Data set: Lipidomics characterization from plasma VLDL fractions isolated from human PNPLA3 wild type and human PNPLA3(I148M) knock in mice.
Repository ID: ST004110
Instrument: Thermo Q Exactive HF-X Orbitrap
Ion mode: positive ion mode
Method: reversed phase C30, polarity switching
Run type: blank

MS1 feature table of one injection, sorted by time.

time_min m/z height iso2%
22.22 294.1551 2.3e5 -
22.22 262.0501 2.2e5 -
22.23 743.6775 4.4e5 -
22.23 676.6601 3.6e5 -
22.23 1113.1082 2.5e5 -
22.23 308.2429 2.1e5 -
22.25 681.4842 3.0e5 -
22.25 566.5407 2.7e5 -
22.25 255.0852 2.6e5 -
22.26 615.6191 4.4e5 -
22.26 661.6627 3.8e5 -
22.26 730.7632 3.5e5 -
22.26 979.0156 2.8e5 -
22.26 775.6940 2.6e5 -
22.26 248.1352 2.4e5 -
22.26 680.6386 2.3e5 -
22.28 674.7005 4.8e5 -
22.28 1037.0927 3.3e5 -
22.28 967.0436 2.9e5 -
22.28 1210.2156 2.4e5 -
22.28 211.0965 2.4e5 -
22.29 739.7038 4.1e5 -
22.29 622.6030 4.0e5 -
22.29 594.5717 3.4e5 -
22.29 248.1867 3.1e5 -
22.29 954.0062 3.0e5 -
22.29 886.9133 2.8e5 -
22.29 248.1240 2.5e5 -
22.29 287.1466 2.3e5 -
22.31 859.7615 5.1e5 -
22.31 662.6650 3.0e5 -
22.31 295.1875 2.8e5 -
22.31 1065.1231 2.6e5 -
22.32 1105.1924 3.4e5 -
22.32 595.5235 2.8e5 -
22.32 475.3931 2.3e5 -
22.32 261.1961 2.1e5 -
22.33 722.7209 4.8e5 -
22.33 981.0304 3.8e5 -
22.33 241.1294 3.0e5 -
22.33 686.6545 2.9e5 -
22.33 567.4927 2.8e5 -
22.33 1080.1094 2.6e5 -
22.33 1152.1731 2.5e5 -
22.33 606.6037 2.5e5 -
22.33 726.6917 2.4e5 -
22.33 210.0848 2.3e5 -
22.33 263.1492 2.1e5 -
22.35 857.8795 4.9e5 -
22.35 1028.0110 4.9e5 -
22.35 706.6970 3.6e5 -
22.35 791.6893 3.5e5 -
22.35 1038.0985 2.9e5 -
22.35 1026.0642 2.7e5 -
22.35 425.3662 2.5e5 -
22.35 266.1474 2.3e5 -
22.37 290.2337 3.5e5 -
22.37 806.8148 2.9e5 -
22.37 481.4437 2.4e5 -
22.37 261.0657 2.4e5 -
22.37 226.1742 2.2e5 -
22.38 911.7753 4.2e5 -
22.38 1072.9427 3.3e5 -
22.38 313.9960 2.7e5 -
22.41 678.6657 3.9e5 -
22.41 758.7946 3.2e5 -
22.41 775.6950 3.0e5 -
22.41 671.6820 2.6e5 -
22.42 830.8519 3.4e5 -
22.42 814.8570 2.9e5 -
22.44 637.6243 4.9e5 -
22.44 571.4615 4.8e5 -
22.44 421.3519 4.4e5 -
22.44 645.6309 4.3e5 -
22.44 727.6723 4.3e5 -
22.44 477.4782 4.3e5 -
22.44 390.2977 4.1e5 -
22.44 531.5254 4.1e5 -
22.44 503.4939 4.1e5 -
22.44 496.3849 3.9e5 -
22.44 354.3365 3.9e5 -
22.44 771.6723 3.8e5 -
22.44 787.6902 3.7e5 -
22.44 340.3321 3.5e5 -
22.44 855.7872 3.2e5 -
22.44 506.5130 3.1e5 -
22.44 670.6321 3.0e5 -
22.45 750.7528 4.9e5 -
22.45 885.9090 4.8e5 -
22.45 725.6879 4.8e5 -
22.45 802.8211 4.7e5 -
22.45 789.7875 4.4e5 -
22.45 860.7646 2.9e5 -
22.45 762.7587 2.8e5 -
22.45 815.7174 2.4e5 -
22.47 288.2531 4.8e5 -
22.47 759.7524 4.6e5 -
22.47 706.6969 4.3e5 -
22.47 786.8256 4.2e5 -
22.47 592.5675 4.0e5 -
22.47 542.4264 2.8e5 -
22.47 979.0151 2.6e5 -
22.47 954.0065 2.5e5 -
22.47 319.2841 2.4e5 -
22.47 265.2383 2.4e5 -
22.48 610.5957 3.5e5 -
22.48 231.1349 3.3e5 -
22.48 246.1012 3.3e5 -
22.48 967.0428 2.8e5 -
22.48 211.1804 2.6e5 -
22.48 554.5328 2.5e5 -
22.48 1036.0843 2.4e5 -
22.51 999.9800 3.9e5 -
22.51 643.6501 3.5e5 -
22.51 790.7906 3.2e5 -
22.51 1007.0472 3.1e5 -
22.51 755.6772 2.8e5 -
22.51 293.2697 2.2e5 -
22.51 232.1543 1.9e5 -
22.53 778.7837 3.6e5 -
22.53 1057.0464 3.0e5 -
22.53 222.1712 2.0e5 -
22.54 897.9461 3.5e5 -
22.54 260.1352 2.8e5 -
22.54 224.8579 2.8e5 -
22.54 268.1757 2.6e5 -
22.57 1051.0719 3.0e5 -
22.57 1023.1049 2.9e5 -
22.57 745.6952 2.0e5 -
22.58 248.1867 3.6e5 -
22.60 1071.9397 4.6e5 -
22.60 1008.0498 3.7e5 -
22.60 881.9466 3.5e5 -
22.60 341.1113 2.7e5 -
22.60 202.1379 2.6e5 -
22.60 226.1742 2.6e5 -
22.60 1024.0470 2.4e5 -
22.60 323.1450 2.2e5 -
22.61 880.8332 4.4e5 -
22.61 774.7895 4.4e5 -
22.61 981.0300 4.2e5 -
22.61 224.8541 3.2e5 -
22.61 695.6922 3.2e5 -
22.63 210.1601 3.0e5 -
22.63 315.1775 2.9e5 -
22.63 620.5988 2.8e5 -
22.64 952.9990 3.1e5 -
22.64 1023.0424 2.5e5 -
22.64 295.1875 2.4e5 -
22.64 1291.9666 2.3e5 -
22.66 761.7555 4.7e5 -
22.66 841.8846 4.3e5 -
22.66 817.8182 3.9e5 -
22.66 1026.0631 3.2e5 -
22.66 1036.0810 3.2e5 -
22.66 629.6345 3.1e5 -
22.66 1065.1210 3.1e5 -
22.66 787.7829 2.6e5 -
22.66 219.1449 2.3e5 -
22.66 265.1266 2.2e5 -
22.67 658.5102 3.4e5 -
22.67 566.5407 2.7e5 -
22.69 393.3330 3.5e5 -
22.69 814.8570 3.3e5 -
22.69 443.3340 2.8e5 -
22.69 719.6512 2.5e5 -
22.70 231.1591 4.9e5 -
22.70 279.1814 3.3e5 -
22.70 211.0965 2.3e5 -
22.71 279.0932 4.0e5 -
22.71 1125.1443 3.9e5 -
22.71 834.8465 3.2e5 -
22.71 939.0123 3.0e5 -
22.71 319.2842 3.0e5 -
22.71 406.2927 2.7e5 -
22.71 265.1656 2.6e5 -
22.71 248.1240 2.4e5 -
22.73 702.7319 4.2e5 -
22.73 739.5998 3.6e5 -
22.73 1133.2238 2.7e5 -
22.73 276.1189 2.2e5 -
22.74 1156.1556 3.8e5 -
22.74 862.8770 3.2e5 -
22.74 646.6685 3.1e5 -
22.74 873.8805 2.8e5 -
22.74 263.1490 2.6e5 -
22.76 270.2426 4.4e5 -
22.76 643.6501 2.9e5 -
22.76 726.6924 2.7e5 -
22.76 1093.1550 2.6e5 -
22.76 246.1201 2.5e5 -
22.76 980.0192 2.5e5 -
22.76 283.2127 2.4e5 -
22.77 577.5126 3.2e5 -
22.77 265.2021 2.3e5 -
22.79 734.7283 3.5e5 -
22.79 1152.1705 3.2e5 -
22.79 241.0956 3.0e5 -
22.79 235.1550 2.8e5 -
22.79 293.2698 2.5e5 -
